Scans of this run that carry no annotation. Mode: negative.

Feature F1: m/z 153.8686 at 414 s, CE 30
(153.8687,100)
(59.9475,1)

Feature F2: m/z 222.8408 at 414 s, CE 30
(222.8408,100)
(199.8511,70)
(99.9257,49)
(129.0188,7)
(99.0081,4)
(176.8349,4)
(82.9126,4)

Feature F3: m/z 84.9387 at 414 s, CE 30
(84.9387,100)
(84.9907,13)
(85.0296,7)
(85.0044,4)

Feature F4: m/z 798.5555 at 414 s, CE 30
(116.9285,100)
(114.9338,5)
(99.9259,3)
(117.9289,3)
(112.9857,2)

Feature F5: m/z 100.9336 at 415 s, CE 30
(100.9336,100)
(99.9258,1)

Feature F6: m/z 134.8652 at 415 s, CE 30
(134.8946,100)
(134.8667,8)
(134.9221,1)

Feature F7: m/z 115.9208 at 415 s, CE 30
(115.9207,100)
(99.9258,4)

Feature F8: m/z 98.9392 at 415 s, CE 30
(98.9391,100)
(97.9313,1)
(98.9069,1)

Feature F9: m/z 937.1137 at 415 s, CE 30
(100.9336,100)
(144.9235,29)
(171.0062,7)
(116.9287,7)
(152.9960,5)
(226.9612,4)
(868.5623,3)
(226.9322,3)
(844.5286,2)
(99.9260,2)
(281.2496,2)

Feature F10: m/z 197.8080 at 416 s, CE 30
(197.8079,100)
(162.8391,74)
(160.8421,27)

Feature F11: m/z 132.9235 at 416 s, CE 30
(115.9207,100)
(132.9234,34)
(100.9337,27)
(116.9205,2)

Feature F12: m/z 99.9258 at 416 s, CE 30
(99.9258,100)
(83.9309,3)

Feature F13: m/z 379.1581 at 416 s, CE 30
(116.9285,100)
(117.9286,50)
(336.1714,36)
(100.9337,31)
(99.9257,29)
(84.9386,28)
(101.9337,16)
(318.1599,16)
(100.9258,15)
(85.9388,15)
(362.1505,12)
(379.1585,11)
(344.1373,7)
(335.1683,4)
(226.9528,4)
(86.9542,3)
(333.2287,2)
(239.8370,2)
(270.1096,2)
(56.0619,2)
(356.6573,2)

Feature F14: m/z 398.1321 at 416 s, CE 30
(398.1320,100)
(362.1553,84)
(118.8997,84)
(103.9126,53)
(135.9024,28)
(119.9075,28)
(99.9258,24)
(148.9188,6)
(344.1440,5)
(83.9307,4)
(116.9290,3)
(161.9180,3)
(318.1664,3)
(62.0180,2)
(98.1217,2)

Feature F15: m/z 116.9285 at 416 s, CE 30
(116.9286,100)
(99.9258,2)

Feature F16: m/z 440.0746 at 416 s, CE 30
(160.8422,100)
(440.0746,59)
(405.1058,5)

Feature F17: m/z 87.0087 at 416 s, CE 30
(87.0089,100)
(40.3156,4)

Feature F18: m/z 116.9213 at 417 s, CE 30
(99.9258,100)

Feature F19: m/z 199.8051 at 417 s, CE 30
(199.8050,100)
(162.8392,53)
(164.8362,52)
(99.9258,6)

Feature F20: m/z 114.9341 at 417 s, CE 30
(114.9341,100)
(99.9258,4)
(97.9313,2)
(71.0139,1)

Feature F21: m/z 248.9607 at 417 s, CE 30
(112.9857,100)
(58.2606,3)
(110.4922,3)
(218.4048,3)
(137.3862,3)
(180.2547,3)

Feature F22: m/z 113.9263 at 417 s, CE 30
(113.9263,100)
(44.9982,5)
(97.9313,4)
(46.0014,2)
(68.9958,1)
(87.8871,1)

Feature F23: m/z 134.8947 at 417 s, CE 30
(134.8946,100)
(117.9183,1)

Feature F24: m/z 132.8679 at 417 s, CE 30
(115.9207,100)
(100.9336,26)
(132.8678,21)

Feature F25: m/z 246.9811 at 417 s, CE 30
(246.9811,100)
(130.9926,54)
(226.9546,4)
(202.8578,3)
(106.9943,2)

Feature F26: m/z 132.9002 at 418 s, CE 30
(115.9207,100)
(132.9004,27)
(100.9336,26)
(116.9207,3)

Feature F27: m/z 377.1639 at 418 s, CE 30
(377.1638,100)
(114.9341,86)
(97.9314,32)
(82.9442,26)
(98.9392,25)
(333.1733,23)
(315.1635,11)
(104.9536,8)
(359.1526,5)
(341.1443,3)
(226.9518,3)
(233.0844,3)
(172.8691,3)
(177.1908,2)

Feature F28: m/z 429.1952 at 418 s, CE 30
(100.9336,100)
(172.9548,8)
(116.9285,4)
(115.9207,3)
(154.9442,3)

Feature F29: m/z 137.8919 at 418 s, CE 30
(137.8917,100)
(93.0347,1)
(99.9258,1)

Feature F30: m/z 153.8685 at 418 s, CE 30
(153.8686,100)
(83.0360,2)
(62.0850,1)
(46.9853,1)
(65.9844,1)

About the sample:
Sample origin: Lacticaseibacillus casei
Acquired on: Thermo Orbitrap Exploris 120
Treatment: hydrogen peroxide oxidative stress
Dose: 1.5 mM
Genotype: evolved strain
Method: negative ion mode, reversed phase
Medium: MRS
Material: bacterial cells
Time: 2 hours
Data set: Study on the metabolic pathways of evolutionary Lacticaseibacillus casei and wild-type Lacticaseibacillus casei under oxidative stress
